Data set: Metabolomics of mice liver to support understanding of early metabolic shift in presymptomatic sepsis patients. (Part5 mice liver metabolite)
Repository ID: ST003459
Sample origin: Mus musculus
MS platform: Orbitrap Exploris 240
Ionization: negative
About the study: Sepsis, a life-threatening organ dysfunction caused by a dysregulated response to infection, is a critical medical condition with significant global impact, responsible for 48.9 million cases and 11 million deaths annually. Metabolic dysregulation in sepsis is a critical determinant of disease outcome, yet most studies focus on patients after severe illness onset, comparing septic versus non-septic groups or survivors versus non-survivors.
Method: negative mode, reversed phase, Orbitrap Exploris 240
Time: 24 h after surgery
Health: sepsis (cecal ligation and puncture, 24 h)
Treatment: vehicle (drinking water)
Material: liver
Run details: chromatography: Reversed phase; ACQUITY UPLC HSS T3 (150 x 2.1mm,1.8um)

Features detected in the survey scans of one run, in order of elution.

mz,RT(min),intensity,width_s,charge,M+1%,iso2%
171.947,9.85,3.9e4,56,-,-,-
127.942,9.85,3.7e4,32,-,-,-
141.936,9.85,3.6e4,24,-,-,-
152.978,9.86,3.7e4,20,-,-,-
604.792,9.87,4.8e4,73,-,-,-
669.749,9.89,4.3e4,5,-,-,-
519.778,9.89,3.6e4,18,-,-,-
212.911,9.93,8.6e4,3,-,-,-
147.947,9.93,4.6e4,17,-,-,-
219.951,9.95,1.0e5,51,-,-,-
393.894,9.95,4.9e4,111,-,-,-
214.880,9.96,3.7e4,26,-,-,-
355.849,9.97,4.3e4,5,-,-,-
346.863,9.97,3.9e4,46,-,-,-
276.896,9.97,3.7e4,12,-,-,-
619.016,9.98,6.9e4,3,-,-,-
489.826,9.98,5.2e4,101,-,-,-
402.867,9.98,4.8e4,88,-,-,-
251.915,9.98,4.5e4,17,-,-,-
178.904,9.98,3.7e4,26,-,-,-
596.010,9.99,2.1e5,4,1,52,70
266.896,9.99,4.3e4,7,-,-,-
102.934,10.01,8.1e4,13,-,-,-
424.178,10.01,5.0e4,5,-,-,-
485.130,10.01,4.2e4,11,-,-,-
314.848,10.01,4.0e4,18,-,-,-
309.857,10.01,3.8e4,19,-,-,-
588.331,10.02,2.6e5,4,1,40,-
407.187,10.02,1.2e5,7,-,-,-
557.871,10.02,3.8e4,20,-,-,-
632.318,10.03,6.4e4,4,-,-,-
475.175,10.03,5.7e4,5,-,-,-
101.981,10.03,4.8e4,11,-,-,-
553.118,10.03,4.7e4,5,-,-,-
793.690,10.03,3.6e4,23,-,-,-
390.098,10.04,6.7e4,3,-,-,-
341.076,10.04,5.6e4,3,-,-,-
309.174,10.04,4.4e4,6,-,-,-
361.145,10.04,4.2e4,3,-,-,-
166.994,10.04,3.6e4,17,-,-,-
328.098,10.06,2.8e5,4,-,-,-
191.932,10.06,5.7e4,21,-,-,-
380.070,10.06,5.0e4,3,-,-,-
342.854,10.06,4.2e4,26,-,-,-
500.278,10.07,7.1e4,3,-,-,-
384.874,10.07,4.0e4,7,-,-,-
325.907,10.07,3.9e4,126,-,-,-
264.889,10.07,3.7e4,6,-,-,-
155.897,10.08,4.5e4,43,-,-,-
468.816,10.10,3.7e4,12,-,-,-
102.934,10.11,7.8e4,5,-,-,-
624.754,10.11,4.0e4,36,-,-,-
186.934,10.11,3.6e4,52,-,-,-
89.941,10.11,3.6e4,19,-,-,-
426.829,10.12,4.3e4,22,-,-,-
556.720,10.12,3.9e4,82,-,-,-
403.849,10.13,3.6e4,6,-,-,-
417.850,10.14,3.6e4,5,-,-,-
343.893,10.16,3.8e4,30,-,-,-
251.938,10.16,3.6e4,12,-,-,-
176.949,10.18,4.7e4,22,-,-,-
519.778,10.18,3.6e4,18,-,-,-
132.923,10.19,4.2e4,22,-,-,-
112.988,10.20,5.1e4,7,-,-,-
256.867,10.20,4.2e4,44,-,-,-
624.707,10.21,5.2e4,38,-,-,-
263.866,10.22,4.5e4,74,-,-,-
390.872,10.23,4.0e4,34,-,-,-
223.901,10.24,1.2e5,27,-,-,-
123.902,10.25,2.4e5,97,-,-,-
175.962,10.25,5.5e4,36,-,-,-
158.939,10.25,4.3e4,40,-,-,-
223.951,10.25,4.2e4,47,-,-,-
515.823,10.26,1.4e5,3,-,-,-
500.785,10.26,1.2e5,5,-,-,-
219.951,10.26,1.1e5,8,-,-,-
527.807,10.26,8.5e4,4,-,-,-
474.192,10.26,6.0e4,35,-,-,-
241.914,10.26,5.6e4,24,-,-,-
271.874,10.26,4.9e4,32,-,-,-
165.844,10.26,4.8e4,140,-,-,-
673.742,10.26,4.5e4,53,-,-,-
162.934,10.26,4.2e4,3,-,-,-
550.799,10.26,4.1e4,7,-,-,-
231.871,10.26,4.1e4,22,-,-,-
216.870,10.26,3.9e4,17,-,-,-
385.163,10.26,3.8e4,7,-,-,-
114.949,10.26,3.8e4,7,-,-,-
350.858,10.26,3.6e4,7,-,-,-
146.884,10.26,3.6e4,11,-,-,-
204.897,10.27,4.9e4,24,-,-,-
464.803,10.29,4.1e4,63,-,-,-
672.780,10.31,4.0e4,94,-,-,-
299.259,10.32,4.5e4,12,-,-,-
102.934,10.33,8.2e4,6,-,-,-
289.895,10.33,4.9e4,163,-,-,-
132.923,10.34,3.6e4,7,-,-,-
147.947,10.35,5.5e4,26,-,-,-
131.944,10.35,4.2e4,12,-,-,-
619.767,10.36,3.9e4,15,-,-,-
